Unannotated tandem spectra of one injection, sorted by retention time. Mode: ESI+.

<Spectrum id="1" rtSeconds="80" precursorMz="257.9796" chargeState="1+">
<MZ>62.9825 84.9602 104.1079 125.9368 155.0352 166.0255 192.0344 194.0218 194.9464 210.0438 217.9627 228.0578 234.9513 235.9540 236.0271 236.9523 254.0372 257.9821</MZ>
<h>182 45 145 65 46 57 54 200 62 259 207 44 1000 59 165 110 179 50</h>
</Spectrum>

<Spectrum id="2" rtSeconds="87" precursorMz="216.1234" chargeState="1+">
<MZ>81.0340 86.0607 87.0447 91.0550 126.0929 155.0715 158.0831 173.0831 176.9353 176.9742 192.9488 193.9470 194.9437 198.1124 199.1185 200.1283 212.9575 216.1265</MZ>
<h>18 24 20 20 73 30 19 20 27 74 104 98 1000 230 21 280 83 551</h>
</Spectrum>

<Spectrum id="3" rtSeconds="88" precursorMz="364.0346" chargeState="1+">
<MZ>57.0706 149.0246 150.0291 173.9874 259.0776 274.0391 275.0476</MZ>
<h>120 103 54 67 104 1000 125</h>
</Spectrum>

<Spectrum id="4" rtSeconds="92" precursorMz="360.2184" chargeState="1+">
<MZ>81.0704 102.0924 106.0680 123.1184 128.0886 145.1035 146.0984 234.0243 250.7871 272.0471 277.0885 293.0600 296.0923 307.0395 319.0964 338.9129 350.8489 360.2182</MZ>
<h>36 62 50 273 55 67 1000 130 34 48 60 40 34 40 34 57 34 373</h>
</Spectrum>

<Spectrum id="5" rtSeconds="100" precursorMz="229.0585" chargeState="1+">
<MZ>56.9656 57.0708 69.0453 84.9604 86.0602 107.0863 128.9524 146.9621 163.9413 181.0970 181.9532 182.1024 189.0096 211.1261 212.1300 229.0619</MZ>
<h>33 55 50 50 34 44 181 42 50 1000 55 61 38 450 75 196</h>
</Spectrum>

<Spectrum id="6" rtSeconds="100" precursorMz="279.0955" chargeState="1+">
<MZ>85.0293 108.0452 124.0884 149.0233 156.0114 204.0438 213.9254 214.9262 215.0814 216.0887 234.9549 243.0537 243.0760 244.0792 257.9713 261.0869 262.0925 279.0927</MZ>
<h>152 43 155 222 170 337 91 107 600 81 69 58 1000 221 70 251 40 469</h>
</Spectrum>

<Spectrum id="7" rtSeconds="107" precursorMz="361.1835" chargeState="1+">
<MZ>57.0706 70.0658 86.0969 88.1065 89.9886 149.0248 206.7862 267.7408 361.1824</MZ>
<h>67 35 54 45 43 61 44 49 1000</h>
</Spectrum>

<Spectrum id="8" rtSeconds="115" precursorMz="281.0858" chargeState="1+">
<MZ>92.0493 93.0525 108.0443 109.0477 110.0599 122.0713 124.0869 125.0906 156.0112 157.0147 158.0066 204.0437 205.0468 206.0389 207.0426 213.1133 214.1168 281.0862</MZ>
<h>213 88 424 159 44 61 916 293 259 262 428 593 658 1000 76 77 91 920</h>
</Spectrum>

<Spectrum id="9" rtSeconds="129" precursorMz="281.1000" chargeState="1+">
<MZ>60.0811 61.0845 143.0729 152.0261 176.0262 178.0412 180.0210 181.0244 182.0179 222.0314 223.0347 224.0283</MZ>
<h>1000 28 12 15 14 20 680 74 136 792 116 167</h>
</Spectrum>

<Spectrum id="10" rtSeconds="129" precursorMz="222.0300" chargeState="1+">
<MZ>79.0706 113.9649 141.9598 152.0272 155.9765 156.9837 158.9976 159.9712 174.9859 176.9805 177.0079 177.9590 180.0211 181.0255 182.0207 194.9935 199.9968 200.9725</MZ>
<h>41 126 113 39 307 72 40 133 85 764 47 133 989 112 226 149 1000 282</h>
</Spectrum>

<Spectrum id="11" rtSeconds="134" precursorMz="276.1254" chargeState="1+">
<MZ>55.9348 97.0111 132.0132 154.1246 169.9350 183.9122 201.9260 203.9405 211.9302 212.1142 213.9225 230.1242 231.9367 236.9382 254.9139 258.1199 272.9232 276.1250</MZ>
<h>119 41 72 61 67 122 79 52 25 65 1000 82 226 178 69 57 28 252</h>
</Spectrum>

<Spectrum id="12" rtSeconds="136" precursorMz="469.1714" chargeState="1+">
<MZ>69.9075 106.0653 123.0552 124.0594 133.8801 169.0606 170.0659 170.0947 184.0753 284.1168</MZ>
<h>19 22 551 21 21 1000 103 29 27 25</h>
</Spectrum>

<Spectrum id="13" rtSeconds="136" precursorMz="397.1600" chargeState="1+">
<MZ>120.9365 165.8138 194.0833 230.9363 244.9565 268.8789 361.1891 397.1596</MZ>
<h>5 5 7 6 7 6 34 1000</h>
</Spectrum>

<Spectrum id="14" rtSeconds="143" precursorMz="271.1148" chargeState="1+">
<MZ>85.0290 271.1146</MZ>
<h>6 1000</h>
</Spectrum>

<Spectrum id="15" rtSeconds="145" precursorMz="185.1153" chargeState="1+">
<MZ>55.9348 84.9597 88.0215 90.9476 102.9702 105.9348 117.9797 120.9808 123.9454 128.9508 143.9967 146.9614 162.0073 163.0022 163.9401 175.0312 181.9509 185.1149</MZ>
<h>231 1000 98 115 203 141 118 97 178 166 141 125 155 123 271 92 190 561</h>
</Spectrum>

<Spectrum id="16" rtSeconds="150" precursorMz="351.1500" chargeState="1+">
<MZ>120.0814 148.0774 159.0935 160.0777 162.0802 162.0927 163.0885 164.0954 165.0985 187.0868 188.0708 190.0891 191.0843 205.0972 206.1052 207.1135 334.1510 335.1443</MZ>
<h>60 223 232 68 157 72 576 395 58 441 447 269 219 1000 107 435 57 68</h>
</Spectrum>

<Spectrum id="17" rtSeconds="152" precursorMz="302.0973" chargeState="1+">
<MZ>74.0244 84.9605 130.0510 163.1130 180.1044 194.9429 212.9532 220.9043 226.0761 227.0823 237.9109 241.0967 242.1043 255.1164 256.0962 257.1035 283.1063 284.1129</MZ>
<h>53 60 71 42 246 207 59 46 59 55 55 494 87 78 1000 214 333 62</h>
</Spectrum>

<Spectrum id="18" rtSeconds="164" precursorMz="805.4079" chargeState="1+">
<MZ>86.0964 130.0669 131.0831 159.0788 159.0937 160.0963 170.0623 173.1286 184.0734 201.1254 216.1018 228.0975 246.1109 288.1371 299.1062 316.1342 341.1875 403.1682</MZ>
<h>495 262 119 204 1000 94 225 244 715 61 288 210 113 60 117 174 105 50</h>
</Spectrum>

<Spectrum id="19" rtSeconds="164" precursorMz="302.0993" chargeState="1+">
<MZ>136.0775 162.0549 194.9435 200.1098 214.0892 227.1177 228.0684 228.1017 240.0925 241.0466 241.0998 255.1123 256.1001 257.0992 257.1239 283.1112 284.0954 302.1008</MZ>
<h>55 116 66 48 70 112 44 155 48 48 60 635 1000 235 43 62 139 504</h>
</Spectrum>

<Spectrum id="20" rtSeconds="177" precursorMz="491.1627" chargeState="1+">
<MZ>61.9006 78.9581 89.0599 133.1365 136.0768 213.9386 275.2325 276.8095 291.0167 296.2105 315.7445 356.9692 384.6985 491.1607</MZ>
<h>30 30 95 45 44 46 33 48 31 35 39 33 40 1000</h>
</Spectrum>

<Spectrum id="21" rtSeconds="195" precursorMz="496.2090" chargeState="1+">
<MZ>152.0726 166.0862 194.0842 225.0816 226.0858 228.0929 243.1123 244.1199 255.1122 256.1199 257.1298 283.1106 285.1225 286.1263 301.1176 302.1252 303.1328 304.1363</MZ>
<h>77 177 130 121 106 92 640 122 267 65 47 59 764 153 270 33 1000 198</h>
</Spectrum>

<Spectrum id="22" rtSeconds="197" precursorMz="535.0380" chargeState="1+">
<MZ>89.0602 142.0696 183.9537 188.0738 189.0800 201.9646 278.9923 293.9615 301.9793 302.9875 303.9949 347.9713 348.9754 349.9837 350.9796 436.7549 459.5029 535.0344</MZ>
<h>64 48 36 1000 40 48 36 143 255 765 163 65 402 51 31 33 34 201</h>
</Spectrum>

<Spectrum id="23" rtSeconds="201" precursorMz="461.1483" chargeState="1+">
<MZ>72.9556 81.0702 102.9807 112.9917 123.1174 131.0028 149.0132 200.2150 207.0355 225.0447 278.2198 303.0919 341.1057 342.1151 353.7582 415.0910 415.1425 416.1452</MZ>
<h>22 28 26 37 29 89 83 24 31 36 22 28 327 40 24 43 1000 315</h>
</Spectrum>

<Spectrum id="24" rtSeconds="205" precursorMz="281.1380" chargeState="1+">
<MZ>55.0187 69.0705 81.0707 87.0446 115.0390 149.0965 153.0558 165.0561 179.0702 189.0936 203.1065 207.1014 221.1172 231.1013 249.1153 259.0848 263.1307 281.1420</MZ>
<h>159 76 163 85 1000 279 79 92 676 258 776 883 486 408 158 330 84 525</h>
</Spectrum>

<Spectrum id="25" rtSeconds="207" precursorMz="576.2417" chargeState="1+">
<MZ>86.0970 89.0606 154.9343 172.9427 190.9561 195.9619 213.9718 255.2123 373.2093 391.2180 435.1596 453.1712 454.1726 471.1713 472.1764 473.1820 489.1833 490.1973</MZ>
<h>42 173 154 390 416 205 158 44 50 48 171 236 59 1000 291 72 548 145</h>
</Spectrum>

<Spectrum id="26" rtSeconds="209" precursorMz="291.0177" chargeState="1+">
<MZ>55.9348 114.0559 132.0655 133.0648 134.0699 160.0603 183.0139 194.0048 196.0214 210.0005 223.9800 224.0158 224.0406 225.0462 228.0117 254.2319 268.0020 286.0129</MZ>
<h>213 37 400 1000 106 622 105 77 37 95 72 122 82 95 128 35 341 172</h>
</Spectrum>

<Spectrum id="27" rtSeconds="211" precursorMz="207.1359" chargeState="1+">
<MZ>56.9654 84.9597 85.9634 102.9701 115.9640 117.9605 120.9807 125.9862 138.9930 143.9968 145.0022 159.0457 162.0072 167.0148 184.9693 191.0731 203.9413 207.1357</MZ>
<h>11 1000 11 212 37 12 88 168 12 449 16 12 51 19 26 16 34 61</h>
</Spectrum>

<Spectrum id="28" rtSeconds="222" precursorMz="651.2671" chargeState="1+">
<MZ>142.9387 148.0769 190.0890 225.0804 243.1152 255.1119 271.1103 283.1105 284.1181 299.1074 299.1380 300.1432 301.1176 302.1259 317.1167 333.1469 427.1573 445.1698</MZ>
<h>790 152 321 110 118 535 126 135 155 145 1000 171 612 111 293 134 392 138</h>
</Spectrum>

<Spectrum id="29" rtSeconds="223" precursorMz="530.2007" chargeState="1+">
<MZ>56.9653 154.9319 172.9426 190.9532 195.9587 213.9691 327.1622 345.1735 363.1837 407.1190 408.1225 425.1299 426.1333 443.1408 444.1438 445.1400 466.1575 484.1679</MZ>
<h>38 108 428 343 275 227 63 94 77 143 31 343 90 1000 264 79 50 38</h>
</Spectrum>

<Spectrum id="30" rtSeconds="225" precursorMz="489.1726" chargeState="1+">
<MZ>56.9653 81.0705 120.0814 123.1176 154.9333 172.9454 190.9532 195.9616 213.9739 345.1786 363.1876 407.1281 425.1304 442.0869 443.1408 444.1462</MZ>
<h>52 30 31 42 51 153 230 58 45 72 68 142 260 42 1000 233</h>
</Spectrum>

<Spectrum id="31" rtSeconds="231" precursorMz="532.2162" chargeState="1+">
<MZ>56.9655 89.0605 136.9233 154.9320 172.9427 190.9532 195.9587 213.9692 258.2323 347.1952 365.2061 409.1429 427.1447 428.1559 445.1560 446.1589 486.1830 487.1964</MZ>
<h>71 82 68 264 1000 845 793 751 36 82 61 67 250 63 746 176 213 65</h>
</Spectrum>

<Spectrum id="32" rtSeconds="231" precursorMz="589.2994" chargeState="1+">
<MZ>89.0601 133.0873 199.0232 303.1446 409.8185 444.9779 589.2980</MZ>
<h>104 82 112 107 85 74 1000</h>
</Spectrum>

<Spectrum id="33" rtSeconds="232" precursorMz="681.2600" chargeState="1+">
<MZ>105.0423 107.8914 152.0706 162.0563 205.0997 215.0838 267.1161 295.1093 299.1074 299.1374 300.1469 315.0999 341.1181 355.1320 411.1581 419.0521 429.1747 530.2048</MZ>
<h>49 50 326 77 64 46 64 87 83 1000 182 104 106 57 65 48 273 49</h>
</Spectrum>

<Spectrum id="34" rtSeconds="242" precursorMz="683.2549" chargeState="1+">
<MZ>162.0569 172.0757 187.0892 188.0710 190.0890 199.0889 215.0811 231.1160 271.1122 299.1061 299.1426 315.1013 315.1375 316.1053 317.1125 333.1443 511.1988 529.2098</MZ>
<h>150 337 153 189 182 160 303 179 182 193 163 1000 299 173 257 310 314 197</h>
</Spectrum>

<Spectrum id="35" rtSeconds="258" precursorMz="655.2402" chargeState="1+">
<MZ>184.0754 239.0830 263.1190 277.1323 278.1421 287.2020 311.1035 321.1259 322.1307 339.0996 349.1190 357.1050 405.1491 406.1540 449.1396 450.1488 451.1479 452.1556</MZ>
<h>96 96 121 113 251 86 113 304 121 92 132 750 384 110 349 397 1000 106</h>
</Spectrum>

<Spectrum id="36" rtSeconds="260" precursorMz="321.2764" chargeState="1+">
<MZ>62.0506 69.0704 81.0705 95.0862 97.1016 121.1022 123.1185 149.0247 156.9627 163.0412 209.1509 210.1557 321.2762</MZ>
<h>27 29 32 55 29 34 33 33 29 207 1000 107 791</h>
</Spectrum>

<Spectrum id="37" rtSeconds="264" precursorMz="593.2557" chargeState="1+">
<MZ>124.0771 180.1017 184.0734 229.9637 303.1689 305.1890 344.1758 428.2895 446.2996 454.2623 455.2656 472.2729 473.2773 474.2856 490.2936 552.2317 553.2336 570.2520</MZ>
<h>67 1000 126 124 324 28 25 30 24 311 125 518 156 18 28 302 107 62</h>
</Spectrum>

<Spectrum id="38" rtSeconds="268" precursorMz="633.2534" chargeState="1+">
<MZ>101.0415 120.0044 123.1180 136.0533 184.0751 201.9949 216.1260 255.1146 299.1380 300.1454 328.7552 623.4979 633.2597</MZ>
<h>53 59 69 81 82 60 88 123 1000 138 59 66 137</h>
</Spectrum>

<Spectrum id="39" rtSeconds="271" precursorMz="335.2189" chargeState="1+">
<MZ>55.0549 95.0861 97.1019 109.1022 123.1184 184.0746 225.0589 269.1050 335.2183</MZ>
<h>13 18 16 20 19 21 16 17 1000</h>
</Spectrum>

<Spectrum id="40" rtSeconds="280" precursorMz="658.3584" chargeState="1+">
<MZ>110.0600 135.1185 147.1186 192.1047 199.1502 211.1519 213.1663 215.1822 229.1605 243.1772 321.2586 337.2576 339.2691 448.3214 464.3143 465.3234 466.3319 484.3484</MZ>
<h>657 68 58 156 46 70 68 68 124 53 262 152 561 1000 209 59 250 51</h>
</Spectrum>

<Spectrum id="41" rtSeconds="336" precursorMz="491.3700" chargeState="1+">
<MZ>57.0703 67.0546 69.0700 81.0699 83.0855 93.0699 95.0854 97.1012 109.1010 119.0856 121.1010 131.0857 145.1031 175.1480 201.1671 403.3560 437.3413 473.3616</MZ>
<h>596 694 843 972 760 587 967 725 783 652 614 616 606 635 602 678 1000 925</h>
</Spectrum>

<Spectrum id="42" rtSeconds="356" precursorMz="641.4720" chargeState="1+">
<MZ>57.0705 69.0703 81.0704 83.0862 95.0861 97.1020 121.1024 245.2278 263.2412 281.2499 282.2531 299.2628 325.2165 359.2230 361.1899 361.2320 362.2350 641.4733</MZ>
<h>15 12 14 34 13 40 11 14 28 25 11 35 41 42 48 1000 189 202</h>
</Spectrum>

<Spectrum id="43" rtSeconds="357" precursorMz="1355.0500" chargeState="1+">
<MZ>60.0816 86.0964 95.0864 124.9999 146.9818 184.0734 185.0769 758.5812 759.5843 780.5636</MZ>
<h>16 134 14 23 141 1000 42 17 10 13</h>
</Spectrum>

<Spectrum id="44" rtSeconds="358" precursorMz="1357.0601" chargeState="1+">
<MZ>60.0816 86.0964 125.0005 146.9817 184.0733 185.0773 597.4954 760.5942 780.5654</MZ>
<h>10 154 10 220 1000 80 22 17 27</h>
</Spectrum>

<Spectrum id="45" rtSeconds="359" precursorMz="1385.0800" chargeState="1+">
<MZ>57.0706 69.0341 69.0704 71.0861 81.0706 83.0861 86.0964 87.1005 95.0863 109.1023 125.0009 146.9818 184.0733 185.0772 279.2712 625.5241 729.4945 788.5687</MZ>
<h>15 16 15 15 49 20 335 17 46 15 14 537 1000 92 17 16 38 34</h>
</Spectrum>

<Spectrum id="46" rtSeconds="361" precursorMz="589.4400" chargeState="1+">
<MZ>52.9529 70.9956 151.8923 264.1080 337.2370 389.4648 400.3972 589.4426</MZ>
<h>28 28 36 36 76 38 37 1000</h>
</Spectrum>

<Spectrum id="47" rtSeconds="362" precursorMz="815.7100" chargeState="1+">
<MZ>60.0811 86.0964 87.1005 104.1079 124.9998 146.9817 184.0733 185.0768 186.0781</MZ>
<h>25 153 11 11 44 76 1000 113 27</h>
</Spectrum>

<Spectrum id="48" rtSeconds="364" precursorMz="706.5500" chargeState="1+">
<MZ>60.0816 73.0285 86.0964 125.0013 184.0511 184.0734 185.0770 186.0780</MZ>
<h>21 32 100 49 30 1000 111 51</h>
</Spectrum>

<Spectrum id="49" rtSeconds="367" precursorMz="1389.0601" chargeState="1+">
<MZ>67.0549 71.0861 81.0704 86.0965 95.0862 119.0868 146.9818 184.0731 194.1029 326.4036 393.6584 455.1428 457.8311 515.0634 625.5242 686.3069 780.5468 945.8635</MZ>
<h>29 35 32 481 41 33 1000 271 30 32 32 31 31 33 39 35 34 35</h>
</Spectrum>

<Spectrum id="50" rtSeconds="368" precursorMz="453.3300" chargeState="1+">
<MZ>57.0706 71.0862 105.1113 111.9672 141.8441 179.1415 187.0365 188.0422 247.1556 283.2391 409.9519 413.2733</MZ>
<h>63 37 36 37 42 34 1000 87 36 40 37 51</h>
</Spectrum>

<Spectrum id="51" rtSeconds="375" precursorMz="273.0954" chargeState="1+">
<MZ>87.0446 150.1032 239.2204 262.8629 273.0938</MZ>
<h>28 29 19 21 1000</h>
</Spectrum>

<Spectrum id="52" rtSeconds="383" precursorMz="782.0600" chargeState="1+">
<MZ>57.0703 60.0811 67.0544 71.0731 71.0857 81.0699 83.0855 86.0964 87.0996 95.0854 109.1012 124.9998 146.9817 147.9851 184.0733 185.0768 598.4867 599.4957</MZ>
<h>23 26 21 14 15 29 14 248 19 30 13 51 321 14 1000 42 31 26</h>
</Spectrum>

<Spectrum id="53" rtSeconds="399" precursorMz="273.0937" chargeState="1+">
<MZ>63.0747 78.9760 87.0446 91.9235 150.1029 168.8601 273.0938</MZ>
<h>13 17 27 19 21 21 1000</h>
</Spectrum>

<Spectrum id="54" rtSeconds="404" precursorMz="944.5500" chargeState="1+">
<MZ>67.0546 75.1075 81.0703 83.0858 86.0964 95.0857 132.9297 146.9818 184.0749 251.8777 256.2332 283.2430 389.9569 435.6743 464.4293 539.7563 625.5282 808.5917</MZ>
<h>35 29 49 42 413 49 29 1000 31 36 36 31 33 34 38 34 152 55</h>
</Spectrum>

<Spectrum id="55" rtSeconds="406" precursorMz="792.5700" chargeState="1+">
<MZ>57.0703 60.0812 67.0550 69.0701 71.0738 71.0857 81.0700 83.0863 85.1019 86.0964 93.0708 95.0853 109.1022 124.9998 146.9817 184.0733 185.0773 597.4954</MZ>
<h>37 35 21 23 16 24 43 22 16 320 16 39 20 40 402 1000 27 20</h>
</Spectrum>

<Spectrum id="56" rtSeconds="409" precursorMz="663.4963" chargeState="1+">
<MZ>73.0291 95.0782 103.0646 144.8831 184.0759 278.2881 337.2788 439.2148 605.1688 654.1603 663.4972</MZ>
<h>63 47 46 55 214 52 50 51 64 62 1000</h>
</Spectrum>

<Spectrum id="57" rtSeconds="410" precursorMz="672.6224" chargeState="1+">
<MZ>59.9171 87.0445 115.8804 184.0748 203.1769 286.7246 348.9295 379.8059 504.0840 594.8658 672.6260</MZ>
<h>54 149 60 82 60 58 69 66 80 75 1000</h>
</Spectrum>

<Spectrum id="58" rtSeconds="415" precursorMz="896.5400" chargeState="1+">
<MZ>57.0706 67.0549 71.0737 81.0706 86.0964 87.0444 95.0859 109.1019 146.9818 147.9865 184.0758 619.7209 645.4957 646.4998 647.5139 661.5826 733.9128 888.1975</MZ>
<h>49 37 28 34 567 28 33 33 1000 30 111 34 120 34 49 34 33 31</h>
</Spectrum>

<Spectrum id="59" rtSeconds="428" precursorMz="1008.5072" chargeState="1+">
<MZ>86.0964 138.9776 146.9818 150.0853 191.8932 621.4976 887.7448 930.7108</MZ>
<h>444 52 1000 60 51 115 66 63</h>
</Spectrum>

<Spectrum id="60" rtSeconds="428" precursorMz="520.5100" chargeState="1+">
<MZ>55.0550 57.0704 67.0550 69.0706 71.0863 79.0548 81.0706 83.0863 93.0709 95.0863 97.1018 109.1020 121.1021 264.2719 280.2619 281.2697 502.4978 503.5101</MZ>
<h>290 210 410 331 277 231 338 422 265 300 219 151 137 333 900 137 1000 312</h>
</Spectrum>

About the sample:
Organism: Homo sapiens
Mass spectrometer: Q Exactive
Preparation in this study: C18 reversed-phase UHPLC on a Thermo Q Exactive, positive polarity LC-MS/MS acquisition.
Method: C18 RP-UHPLC, positive mode, Q Exactive
Material: blood plasma
Title: ONR HumanStudy
Keywords: Sleep
